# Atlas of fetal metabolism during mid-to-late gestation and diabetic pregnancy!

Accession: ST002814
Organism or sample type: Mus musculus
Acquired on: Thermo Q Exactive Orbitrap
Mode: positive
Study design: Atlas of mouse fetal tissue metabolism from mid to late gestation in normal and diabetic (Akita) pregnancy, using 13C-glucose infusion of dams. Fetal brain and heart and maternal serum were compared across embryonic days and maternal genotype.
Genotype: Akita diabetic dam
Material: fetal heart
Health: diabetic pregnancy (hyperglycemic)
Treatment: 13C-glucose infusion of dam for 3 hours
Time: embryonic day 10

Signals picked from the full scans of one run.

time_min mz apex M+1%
8.50 234.109 1.2e4 -
8.55 360.151 2.8e5 -
8.55 312.121 1.8e5 -
8.55 316.134 1.4e5 25
8.55 343.124 1.3e5 14
8.55 260.088 1.2e5 -
8.55 431.074 1.1e5 -
8.55 313.124 1.0e5 -
8.55 282.119 7.6e4 -
8.55 172.072 7.5e4 -
8.55 116.108 7.3e4 -
8.55 561.198 6.4e4 47
8.55 325.113 5.1e4 -
8.55 292.103 5.0e4 -
8.55 215.095 4.8e4 -
8.55 288.066 3.7e4 -
8.55 176.032 3.5e4 -
8.55 164.056 3.4e4 -
8.55 212.017 3.3e4 -
8.55 188.056 3.2e4 -
8.55 255.009 2.7e4 -
8.55 417.092 1.9e4 -
8.55 293.107 1.8e4 -
8.55 356.088 1.6e4 -
8.55 174.113 1.6e4 -
8.55 298.124 1.5e4 -
8.55 447.191 1.5e4 -
8.55 101.072 1.4e4 -
8.55 180.160 1.4e4 -
8.55 247.093 1.4e4 -
8.55 215.103 1.3e4 -
8.55 471.148 1.1e4 -
8.61 205.083 2.8e5 9
8.61 210.061 3.1e4 -
8.61 347.026 2.9e4 -
8.61 567.218 2.5e4 -
8.61 182.045 2.2e4 -
8.61 345.083 2.2e4 -
8.61 262.039 2.1e4 -
8.61 136.097 1.9e4 -
8.61 432.239 1.8e4 -
8.61 112.051 1.6e4 -
8.61 172.097 1.6e4 -
8.61 339.071 1.6e4 -
8.61 155.107 1.6e4 -
8.61 192.051 1.5e4 -
8.61 202.144 1.4e4 -
8.61 201.160 1.3e4 -
8.61 282.222 1.3e4 -
8.61 165.068 1.3e4 -
8.61 388.182 1.3e4 -
8.61 227.212 1.2e4 -
8.61 89.072 1.2e4 -
8.61 281.267 1.1e4 -
8.61 196.081 1.0e4 -
8.66 325.044 1.9e5 20
8.66 168.030 1.8e5 -
8.66 395.110 1.5e5 -
8.66 216.015 1.1e5 -
8.66 630.073 1.0e5 31
8.66 212.087 9.7e4 -
8.66 213.041 7.4e4 -
8.66 212.054 6.4e4 -
8.66 342.070 5.4e4 -
8.66 483.047 4.5e4 -
8.66 211.960 3.8e4 -
8.66 249.999 3.8e4 -
8.66 519.128 3.7e4 -
8.66 536.080 3.6e4 -
8.66 554.160 3.6e4 -
8.66 122.082 3.1e4 -
8.66 133.080 2.4e4 -
8.66 195.088 2.3e4 -
8.66 445.113 2.0e4 -
8.66 157.098 1.7e4 -
8.66 244.191 1.6e4 -
8.66 191.111 1.5e4 -
8.66 316.066 1.4e4 -
8.66 646.043 1.3e4 -
8.66 342.203 1.3e4 -
8.66 257.169 8.3e3 -
8.71 204.087 2.0e5 -
8.71 428.038 2.0e5 14
8.71 290.021 1.7e5 -
8.71 819.126 1.5e5 38
8.71 611.100 1.2e5 44
8.71 445.062 1.2e5 -
8.71 615.156 9.2e4 -
8.71 614.110 8.7e4 27
8.71 634.116 7.0e4 -
8.71 195.043 6.9e4 -
8.71 260.054 5.8e4 -
8.71 380.124 5.0e4 -
8.71 841.109 4.6e4 -
8.71 613.107 4.3e4 -
8.71 631.137 3.4e4 -
8.71 639.074 2.9e4 -
8.71 442.186 2.6e4 -
8.71 176.067 2.4e4 -
8.71 315.107 2.4e4 -
